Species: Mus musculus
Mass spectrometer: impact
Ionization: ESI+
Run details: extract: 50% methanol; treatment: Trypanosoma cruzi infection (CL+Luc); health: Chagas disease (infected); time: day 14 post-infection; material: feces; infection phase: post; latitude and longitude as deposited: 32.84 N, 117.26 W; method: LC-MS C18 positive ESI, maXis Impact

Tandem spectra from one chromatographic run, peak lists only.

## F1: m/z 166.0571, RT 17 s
<masses>84.9641 102.9740 100.0291 95.0533 118.0419 156.9768 124.0535 163.9883 74.0277 102.0568 105.0375 131.0253 119.0214 142.0412 113.0119</masses>
<heights>100 20 10 8 7 6 5 5 5 5 4 4 4 4 4</heights>

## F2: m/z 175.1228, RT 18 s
<masses>70.0702 84.9640 130.1028 116.0752 131.0221 123.0161 105.0057 113.0758 98.9790 98.0633 131.0056 149.0312 166.0032 128.0232 110.0106 156.9771 149.0166 86.9968 162.9959 102.9741 135.0036 84.0835</masses>
<heights>100 30 28 18 16 12 11 11 10 9 9 9 8 8 8 7 7 6 6 5 5 5</heights>

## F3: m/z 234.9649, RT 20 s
<masses>162.9977 184.0166 218.9868 190.9931 84.9642 98.9801 220.9856 166.0055 116.9900 158.9319 144.9881 192.9906 219.9892 234.9632 135.0016 163.9983 191.9947 172.9812 164.9969 126.9763 194.9542 128.9883</masses>
<heights>100 84 78 73 55 45 40 35 35 33 26 25 24 23 22 20 19 17 17 16 14 14</heights>

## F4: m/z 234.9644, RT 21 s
<masses>162.9981 218.9868 98.9800 190.9916 84.9644 184.0171 220.9862 164.9952 144.9878 135.0021 192.9915 219.9890 163.9969 158.9327 166.0041 176.9409 116.9892 191.9909 119.0232 203.0555 131.0232 153.0094</masses>
<heights>100 74 67 67 64 56 40 38 34 31 29 27 27 25 25 20 19 18 17 17 17 16</heights>

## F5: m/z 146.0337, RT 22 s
<masses>84.0854 84.0487 100.1175 84.9649 85.0910 86.9965 105.0058 91.0576 86.1002 87.0477 128.0538 120.0388 67.0579</masses>
<heights>100 34 22 14 11 10 9 8 6 5 5 4 4</heights>

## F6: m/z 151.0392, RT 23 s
<masses>105.0076 86.9971 128.0233 123.0182 68.9872 146.0332 110.0132 100.0285 96.9922 82.0181 107.0053 118.0399 135.0329 87.9980 106.0085 88.9946 110.0393 119.0397 129.0247 130.0214 124.0194 66.0242</masses>
<heights>100 91 53 51 27 27 23 19 16 15 13 12 12 11 10 8 8 5 4 3 3 3</heights>

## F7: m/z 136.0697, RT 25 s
<masses>119.0396 110.0388 136.0661 91.0592 93.0497 94.0451 92.0290 107.0530 82.0445 121.0445 109.0560 117.0620 95.0534 120.0434 83.0296 111.0434 120.0270</masses>
<heights>100 45 31 19 18 15 15 14 7 7 6 4 4 4 3 3 2</heights>

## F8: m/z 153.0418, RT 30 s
<masses>105.0070 86.9972 123.0176 128.0235 110.0389 107.0043 106.0085 68.9875 88.9951 100.0287 124.0201 146.0328 110.0133 87.9977 118.0383 82.0184 125.0176 135.0353 153.0450 104.0539 96.9944 102.0259</masses>
<heights>100 88 48 41 36 31 29 25 24 23 21 19 16 16 16 16 15 15 14 14 12 10</heights>

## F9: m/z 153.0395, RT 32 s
<masses>105.0076 86.9968 128.0229 123.0173 107.0050 88.9942 96.9921 68.9870 110.0395 106.0080 125.0143 110.0124 124.0195 146.0341 87.9992 101.0295 133.0552 118.0383 148.0308 82.0167 100.0271 120.0369</masses>
<heights>100 78 54 51 42 39 31 30 29 25 21 21 21 20 20 15 15 15 14 14 14 13</heights>

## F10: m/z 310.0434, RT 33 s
<masses>238.0056 256.0173 219.9946 136.0786 162.0593 98.9803 84.0859 220.9981 264.0347 239.0078 250.0238 254.0560 190.9899 84.9641 159.0019 240.0411 199.9940 257.0190 220.0290 189.0379 201.9834 266.0515</masses>
<heights>100 64 64 14 11 9 8 8 7 7 6 6 6 6 6 5 5 5 5 5 5 5</heights>

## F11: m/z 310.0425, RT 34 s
<masses>238.0051 256.0156 219.9949 136.0798 201.9847 264.0376 239.0092 250.0201 222.0295 84.0868 162.0591 254.0358 221.0016 130.0912 258.9401 232.0143 98.9788 238.0560 144.0728 162.9964 260.9782 160.0484</masses>
<heights>100 52 52 14 14 11 10 9 9 7 7 6 6 6 6 6 6 6 5 5 5 5</heights>

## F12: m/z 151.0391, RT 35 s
<masses>105.0073 86.9969 128.0227 123.0181 110.0126 146.0326 68.9867 96.9929 100.0268 118.0375 82.0176 106.0060 129.0225 88.9946 135.0332 125.0160 147.0325 119.0397 132.0515 87.9967 149.0507 110.0391</masses>
<heights>100 99 60 51 30 29 24 21 20 18 17 17 15 14 14 12 11 11 9 8 7 7</heights>

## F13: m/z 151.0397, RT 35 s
<masses>86.9969 105.0072 123.0177 128.0225 146.0331 100.0277 110.0128 118.0383 68.9867 82.0189 135.0355 96.9912 106.0089 88.9947 104.0533 105.0596 133.0569 87.9969 147.0337 124.0174 107.0038 130.0224</masses>
<heights>100 98 56 50 26 24 23 22 17 15 12 12 12 10 10 8 8 7 7 7 6 5</heights>

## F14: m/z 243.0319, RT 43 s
<masses>162.0586 208.0327 134.0639 226.0406 236.0275 190.0221 144.0493 116.0534 218.0161 238.0028 163.0606 172.0104 110.0751 199.0453 84.0853 219.9953 188.0351 84.0499 120.0837 130.0906 207.0242 189.0110</masses>
<heights>100 32 24 21 14 12 12 11 11 10 9 9 7 7 7 7 7 5 4 4 4 4</heights>

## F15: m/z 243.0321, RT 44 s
<masses>162.0588 208.0326 134.0628 226.0408 236.0271 163.0615 190.0215 238.0072 116.0531 172.0108 84.0852 185.0465 144.0507 199.0450 207.0226 200.0038 219.9947 175.1232 133.0548 135.0647 120.0849 218.0149</masses>
<heights>100 28 24 21 14 13 13 11 7 7 7 6 6 6 5 5 4 4 4 4 4 4</heights>

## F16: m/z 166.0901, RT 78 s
<masses>120.0846 103.0582 84.9639 142.9890 117.0618 102.9746 95.0544 105.0480 91.0582 121.0895 77.0414 93.0737 104.0628 133.9823 118.0674 145.0573 128.0530 124.9771 143.9847 79.0584 120.9844 144.0467</masses>
<heights>100 65 44 18 11 11 10 9 7 6 6 6 6 6 5 5 5 4 4 4 3 3</heights>

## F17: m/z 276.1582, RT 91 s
<masses>234.9541 252.9648 216.9428 236.9533 235.9552 198.9351 136.0782 253.9671 213.9252 86.1011 132.1065 119.0543 91.0603 169.9364 116.0734 254.9645 231.9358 143.1245 201.9269 248.9409 117.0700 218.9405</masses>
<heights>100 40 17 13 11 11 8 5 5 5 4 4 3 3 3 3 3 3 3 3 2 2</heights>

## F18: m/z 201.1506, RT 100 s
<masses>176.9842 118.0695 174.9894 194.9945 146.0642 158.9732 143.0762 130.0690 144.0843 140.9621 184.9728 159.0972 195.0487 115.0571 132.0859 156.9770 117.0616 170.0631 151.0586 133.0488 175.1226 72.9429</masses>
<heights>100 58 42 39 29 26 21 19 18 17 17 16 15 15 15 14 13 12 12 12 12 10</heights>

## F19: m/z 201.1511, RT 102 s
<masses>176.9845 174.9888 118.0692 143.0755 158.9734 146.0649 156.9781 194.9922 140.9634 184.9739 132.0858 130.0699 86.1003 115.0583 144.0815 167.0544 170.0634 142.0678 138.9684 177.9842 117.0635 70.0680</masses>
<heights>100 62 47 42 33 30 29 27 22 18 16 15 15 15 14 13 11 11 10 9 9 9</heights>

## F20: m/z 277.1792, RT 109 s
<masses>234.9546 252.9654 136.0792 216.9449 100.0798 116.0755 118.0895 235.9544 236.9518 119.0542 198.9365 91.0570 248.9415 70.0703 253.9617 212.9224 230.9363 203.9390 213.9254 218.9403 217.9443 257.9716</masses>
<heights>100 26 24 17 14 12 12 9 9 6 6 4 3 3 3 3 3 2 2 2 2 2</heights>

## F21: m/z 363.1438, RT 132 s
<masses>304.0964 278.1160 260.1065 305.1002 86.0396 232.1101 337.2087 113.0758 148.0437 116.0736 306.0984 316.2018 276.1038 176.0751 219.0803 60.0613 336.9139 136.0781 141.0694 110.0772</masses>
<heights>100 48 24 18 18 8 5 4 4 4 4 4 4 3 3 3 3 3 3 3</heights>

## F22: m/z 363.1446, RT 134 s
<masses>304.0964 278.1158 260.1055 305.1017 86.0390 176.0733 205.1031 150.0594 232.1126 337.2085 144.0841 276.1007 136.0798 111.0612 338.9113 167.1122 110.0783 156.0819 285.1042 261.1034 148.0420 279.1190</masses>
<heights>100 38 30 17 13 8 6 6 5 4 4 4 4 4 4 4 4 4 4 3 3 3</heights>

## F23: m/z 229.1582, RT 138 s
<masses>116.0747 86.1006 70.0703 200.9489 72.0865 84.0872 174.9891 123.0474 110.0759 149.0630 87.1049 117.0777 130.0922 176.9879</masses>
<heights>100 74 33 16 13 10 8 6 6 5 5 4 4 4</heights>

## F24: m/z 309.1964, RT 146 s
<masses>137.1108 264.2094 221.1680 309.2009 266.1894 262.1935 220.1843 84.0857 265.2134 138.1139 267.1919 222.1707 205.1735 222.2004 206.1222 130.0884 223.0333 163.1271 86.1011 147.1163 290.1872 263.1981</masses>
<heights>100 55 42 33 30 16 13 12 11 10 8 8 6 6 4 4 4 4 3 3 3 3</heights>

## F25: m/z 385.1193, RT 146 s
<masses>190.0647 112.0546 147.0597 191.0677 70.0691 144.0720 110.0745 336.9189 187.1087 138.0594 166.0976 340.1971 148.0592 173.0965 124.0543 72.0857 120.0483 180.1827 203.1043 262.0833 161.1031 201.1278</masses>
<heights>100 83 51 15 14 13 13 12 8 7 7 7 6 6 5 5 5 5 5 5 5 5</heights>

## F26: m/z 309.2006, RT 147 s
<masses>137.1110 264.2104 221.1685 266.1897 309.2038 265.2133 220.1829 262.1948 138.1139 267.1927 222.1977 107.0531 205.1750 222.1738 258.0319 263.1985 84.0849 86.1004 130.0903 175.1241 163.1268 128.1110</masses>
<heights>100 55 41 37 34 14 12 12 11 11 8 6 6 5 5 5 4 4 4 4 4 4</heights>

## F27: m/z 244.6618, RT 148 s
<masses>84.0858 130.0899 86.1019 182.0679 84.0481 72.0857 147.1174 129.1061 102.0590 156.0845 151.0489 228.0696 129.0720 175.1240 234.9529 215.1440 164.0609 152.0570 120.0837 197.1340 131.0768 70.0696</masses>
<heights>100 89 62 55 54 43 36 32 31 23 22 22 15 12 12 11 10 10 10 9 9 9</heights>

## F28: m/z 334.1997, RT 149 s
<masses>130.0902 102.0590 173.0962 175.1128 84.0493 86.1003 132.1041 232.1125 74.0652 155.0851 233.1515 120.0850 197.1304 157.1025 136.0792 243.1360 272.1621 110.0743 201.0905 112.0811 131.0910 294.9198</masses>
<heights>100 54 38 36 26 24 23 21 20 18 18 17 16 15 15 13 11 11 11 11 11 8</heights>

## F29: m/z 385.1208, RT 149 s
<masses>190.0646 112.0548 147.0584 144.0701 224.0513 191.0667 119.0628 173.1324 130.0896 110.0774 113.0572 120.0501 148.0576 86.1017 242.0627 97.0312 336.9180 98.0607 197.1295 136.0810 129.1077 70.0694</masses>
<heights>100 64 51 14 8 7 6 6 5 5 5 5 5 5 5 4 4 4 4 4 4 3</heights>

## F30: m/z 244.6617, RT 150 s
<masses>84.0849 130.0894 86.1018 147.1167 202.0765 72.0858 230.1071 182.0665 84.0490 156.0829 215.0843 129.1069 102.0589 151.0472 110.0753 197.1339 129.0735 217.1012 215.1412 120.0859 175.1245 214.0789</masses>
<heights>100 74 49 38 37 37 33 29 29 24 23 21 21 18 17 17 16 14 13 11 11 10</heights>

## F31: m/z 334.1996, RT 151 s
<masses>130.0903 132.1073 102.0594 86.1009 120.0844 84.0491 74.0647 232.1112 175.1141 197.1327 233.1520 173.0959 129.1079 185.0961 112.0802 84.0869 272.1635 193.1005 159.0957 70.0706 156.0788 72.0852</masses>
<heights>100 33 33 32 31 25 23 20 18 16 16 15 14 13 13 13 11 11 10 10 10 10</heights>

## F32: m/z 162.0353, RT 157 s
<masses>116.0531 144.0484 134.0638 89.0426 117.0603 145.0541 146.0636 133.0558 107.0529 119.0232 91.0583 128.0293 160.0422 106.0688 90.0404 143.0398 126.0408 135.0664 148.0408 79.0583 114.0356 105.0493</masses>
<heights>100 62 40 36 12 12 10 10 9 7 6 5 4 4 4 4 3 3 3 3 3 2</heights>

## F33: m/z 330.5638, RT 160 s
<masses>162.0591 282.0318 264.0214 256.0525 238.0424 163.0622 220.0319 210.0470 254.0366 228.0580 300.0419 208.0638 202.0211 144.0485 246.0113 190.0535 283.0351 134.0641 192.0370 236.0287 218.0155 174.0259</masses>
<heights>100 39 16 14 14 10 9 7 7 7 7 6 6 5 5 4 4 4 4 3 2 2</heights>

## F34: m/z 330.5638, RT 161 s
<masses>162.0589 282.0315 256.0525 264.0210 238.0421 163.0619 210.0473 254.0370 220.0317 228.0580 300.0421 202.0212 144.0484 208.0643 246.0115 190.0539 192.0370 236.0274 134.0640 283.0344 174.0262 218.0155</masses>
<heights>100 37 16 15 14 10 9 9 9 7 7 7 5 5 5 4 4 4 4 4 2 2</heights>

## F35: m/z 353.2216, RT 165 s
<masses>336.1944 165.1055 162.0595 248.1794 353.2199 122.0743 110.0760 130.0910 282.0336 84.0857 120.0852 294.1834 156.0812 166.1074 290.1902 337.1962 264.0212 86.1010 147.1190 136.0811 249.1620 231.1500</masses>
<heights>100 76 76 46 37 34 29 29 29 28 24 24 19 16 16 15 15 13 12 12 12 12</heights>

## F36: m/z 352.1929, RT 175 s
<masses>86.1013 136.0806 182.0845 129.1065 248.1417 165.0590 201.1264 110.0749 130.0905 84.0868 147.1174 70.0707 141.1064 187.1489 157.1022 72.0871 239.1080 123.0475 156.1068 87.1033 162.0590 120.0851</masses>
<heights>100 42 38 36 32 31 31 30 28 26 25 24 19 18 15 15 14 14 13 13 13 13</heights>

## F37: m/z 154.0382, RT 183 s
<masses>129.0605 128.0543 146.0644 132.0475 130.0691 102.0516 133.0547 104.0556 145.0565 144.0498 147.0675</masses>
<heights>100 61 52 28 20 15 12 10 9 8 6</heights>

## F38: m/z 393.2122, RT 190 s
<masses>393.2118 216.0915 300.1128 240.0906 136.0794 86.1007 279.1384 110.0749 120.0856 201.1268 185.1684 241.1423 230.1059 217.0952 70.0709 246.1009 147.1177 241.0968 301.1104 129.1049 183.1171 165.0575</masses>
<heights>100 33 24 15 9 8 5 4 4 4 4 4 4 4 3 3 3 3 3 2 2 2</heights>

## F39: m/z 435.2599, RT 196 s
<masses>227.1075 199.1111 185.1681 86.1008 204.1370 318.1818 129.1061 329.1854 431.2625 301.1554 120.0853 215.1428 147.1163 110.0756 70.0700 84.0858 340.1904 72.0859 283.1424 186.1712 329.6825 136.0796</masses>
<heights>100 99 99 86 85 52 49 45 39 39 36 36 34 29 28 23 22 22 21 21 21 20</heights>

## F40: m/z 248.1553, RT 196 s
<masses>225.0945 155.1221 107.0534 112.1165 84.0850 113.0749 226.0974 103.0588 210.0721 91.0584 131.0540 197.0996 119.0535 120.0613 104.0654 205.0199 223.0296 211.0773 179.0887 110.0752 241.0406 156.1257</masses>
<heights>100 61 27 26 16 15 14 12 11 11 11 11 10 10 8 8 7 7 7 7 6 6</heights>

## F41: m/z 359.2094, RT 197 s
<masses>120.0847 86.1009 183.1169 200.1444 141.1058 212.0966 187.1097 166.0903 175.1220 155.1225 110.0752 229.1219 255.1480 116.0746 272.1757 84.0847 228.1372 211.1137 246.1497 132.1051 188.0730 191.1231</masses>
<heights>100 74 46 42 32 31 30 30 25 24 23 21 19 17 17 16 16 15 13 13 13 13</heights>

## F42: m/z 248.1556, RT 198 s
<masses>225.0942 155.1215 112.1161 84.0853 226.0970 107.0529 131.0520 113.0752 210.0706 179.0882 91.0586 120.0613 207.0816 119.0536 197.0988 103.0580 104.0662 223.0298 182.0741 110.1012 241.0407 178.0824</masses>
<heights>100 60 30 21 16 15 15 14 13 11 11 10 8 8 7 7 7 6 6 6 6 5</heights>

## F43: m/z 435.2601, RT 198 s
<masses>86.1007 227.1053 185.1692 433.2782 199.1118 305.1304 204.1384 287.1189 318.1804 129.1066 120.0856 110.0753 173.1319 329.1819 159.0966 301.1562 136.0801 215.1425 148.0795 130.0901 197.1319 72.0845</masses>
<heights>100 58 52 51 48 37 35 33 33 32 31 30 27 26 25 24 24 24 22 21 21 19</heights>

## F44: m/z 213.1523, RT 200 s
<masses>135.1210 93.0748 107.0896 133.1051 79.0591 136.1250 105.0493 97.0692 91.0585 149.1365 84.9634 107.0531 83.0528 95.0548 153.1308 139.0794 94.0687 131.0863 151.1174 167.0642 109.1083 98.0668</masses>
<heights>100 39 27 15 14 13 11 10 9 8 7 7 6 6 6 5 4 4 4 4 3 3</heights>

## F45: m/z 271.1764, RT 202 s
<masses>107.0530 155.1225 150.0719 191.0738 112.1161 84.0844 163.0787 165.0942 135.0480 148.0556 121.0682 113.0743 134.0773 206.1209 120.0844 110.0759 105.0743 151.0755 181.0971 156.1300 108.0583 130.0726</masses>
<heights>100 55 46 41 35 31 22 20 18 14 13 11 11 10 10 10 10 9 9 9 8 8</heights>

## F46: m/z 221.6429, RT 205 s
<masses>107.0532 162.0593 206.1202 210.0482 144.0485 108.0556 134.0641 192.0346 121.0699 124.0808 163.0646 105.0482 148.0458 106.0692 100.0783 165.0289 203.9891 119.0920 84.0868 207.1255 79.0585 149.0654</masses>
<heights>100 44 21 12 10 9 8 7 6 5 5 4 4 4 4 4 4 4 4 4 3 3</heights>

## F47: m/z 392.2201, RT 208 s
<masses>319.1743 199.1482 98.1007 86.1008 171.1530 120.0845 320.1798 155.1222 166.0901 136.0804 88.0806 235.1152 86.0646 110.0756 181.1371 183.1177 201.1284 159.1217 365.1320 200.1487 229.1291 130.0907</masses>
<heights>100 68 49 33 28 26 15 14 11 8 8 7 7 6 6 5 5 5 5 5 4 4</heights>

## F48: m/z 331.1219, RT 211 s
<masses>149.0632 123.0477 259.1182 161.0647 152.0749 121.0690 165.0602 136.0821 86.1002 150.0667 170.0843 120.0860 137.0641 162.0660 177.0598 283.1248 173.1312 295.1013 133.1064 107.0545 110.0728 159.0929</masses>
<heights>100 40 37 35 27 14 14 11 10 9 8 8 7 7 7 7 6 6 6 5 5 5</heights>

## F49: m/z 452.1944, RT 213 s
<masses>146.0851 452.1915 299.1862 159.1161 120.0851 86.1005 239.1771 100.0808 110.0754 187.1116 273.1691 259.1677 180.1056 159.0983 427.2045 126.0952 156.0714 147.0860 166.0907 201.1281 213.1618 130.0687</masses>
<heights>100 99 62 53 48 40 39 32 32 26 23 22 21 21 17 16 16 15 15 14 13 13</heights>

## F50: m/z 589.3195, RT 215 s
<masses>244.0958 233.1533 187.0753 329.1844 86.1003 311.1723 215.1428 143.1215 357.1802 159.0810 187.1480 458.2276 120.0860 229.1564 132.1049 272.1639 312.1777 116.0739 245.1003 234.1580 240.1371 440.2179</masses>
<heights>100 45 44 42 40 32 31 27 20 16 15 14 13 12 11 11 10 10 10 10 10 10</heights>

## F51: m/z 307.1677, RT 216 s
<masses>164.0746 136.0796 138.0949 165.0771 152.0744 137.0830 124.0795 126.0943 182.0844 120.0841 123.0711 139.0973 130.0682 122.0635 91.0586 86.1013 107.0893 110.0757 140.0725 180.1086 119.0906 150.0586</masses>
<heights>100 71 58 11 8 5 5 5 4 4 3 2 2 2 2 2 2 2 2 1 1 1</heights>

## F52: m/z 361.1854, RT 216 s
<masses>289.1646 361.1857 290.1692 120.0838 136.0816 187.1134 291.1726 110.0736 215.1044 86.1003 147.1178 231.1287 273.1738 84.0856 201.1281 137.0632 171.1184 229.1571 303.1848 133.1042 107.0537 95.0892</masses>
<heights>100 68 12 6 4 4 3 3 3 2 2 2 2 2 2 2 2 1 1 1 1 1</heights>

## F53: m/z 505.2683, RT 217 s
<masses>229.1582 279.1366 236.1319 120.0848 86.1016 70.0701 502.2918 249.1265 485.2679 110.0757 230.1597 503.2950 137.0638 237.1329 280.1411 136.0793 132.1062 250.1454 277.1219 486.2682 72.0848 159.0956</masses>
<heights>100 49 49 49 25 23 21 18 17 15 15 14 13 12 12 9 7 7 7 7 6 6</heights>

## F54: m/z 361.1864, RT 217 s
<masses>289.1652 361.1857 290.1685 120.0850 147.1209 86.1015 231.1222 303.1801 110.0744 129.1058 137.0618 136.0777 187.1128 70.0695 84.0847 130.0711 130.0901 133.1055 359.1683 164.0742 223.1578 103.0561</masses>
<heights>100 76 14 8 2 2 2 2 2 2 2 2 2 2 2 2 2 2 2 2 2 1</heights>

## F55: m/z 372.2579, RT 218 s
<masses>303.1434 86.1012 166.0907 254.1531 185.1687 120.0861 147.1164 129.1067 130.0901 148.0788 110.0753 272.1640 171.1174 260.1996 167.0935 145.1057 72.0843 245.1416 163.1138 187.1487 370.2298 226.1591</masses>
<heights>100 68 56 36 33 32 29 28 27 26 25 23 20 17 16 13 13 12 12 12 11 11</heights>

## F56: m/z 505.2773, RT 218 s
<masses>229.1582 120.0850 236.1309 279.1365 86.1011 110.0756 323.0870 502.2946 503.2868 70.0703 438.1782 485.2669 252.1138 409.2199 272.0395 137.0646 324.1332 437.2148 280.1423 318.6812 136.0790 205.0999</masses>
<heights>100 68 62 61 57 57 35 31 25 23 21 21 21 19 18 18 18 18 17 17 17 16</heights>

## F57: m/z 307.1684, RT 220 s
<masses>164.0742 136.0795 138.0951 124.0785 152.0743 166.0900 165.0768 182.0871 180.1055 126.0941 137.0813 120.0843 139.0980 110.0760 83.0898 81.0746 96.0853 122.0635 130.0707 147.1205 121.1050 145.1070</masses>
<heights>100 69 62 12 10 10 9 6 6 5 5 4 3 3 3 3 3 2 2 2 2 2</heights>

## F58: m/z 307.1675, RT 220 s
<masses>164.0743 136.0794 138.0952 124.0793 152.0744 166.0892 165.0781 126.0946 137.0837 110.0742 122.0638 180.1046 139.0975 96.0838 140.0750 291.1703 182.0837 120.0872 229.0595 109.0691 228.0500 133.1051</masses>
<heights>100 77 58 15 9 9 9 6 6 4 4 4 3 3 2 2 2 2 2 2 2 2</heights>

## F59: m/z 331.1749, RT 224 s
<masses>259.1552 331.1753 329.1513 260.1586 120.0843 201.1113 110.0739 294.2457 119.0899 136.0787 86.1014 146.0623 84.0841 188.1685 91.0577 121.1036 133.1044 273.1065 243.1111 107.0522 132.0439 105.0738</masses>
<heights>100 89 9 8 5 3 3 3 3 3 2 2 2 2 2 2 2 2 2 2 2 2</heights>

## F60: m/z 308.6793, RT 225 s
<masses>110.0755 164.0741 120.0853 136.0804 138.0956 166.0653 166.0897 237.1381 223.1590 124.0796 164.1228 235.1226 220.1113 165.0774 229.0607 178.1377 243.0918 138.0699 105.0726 162.0577 93.0724 228.0523</masses>
<heights>100 60 42 40 34 28 22 22 17 17 15 15 14 12 11 10 10 10 9 9 9 9</heights>
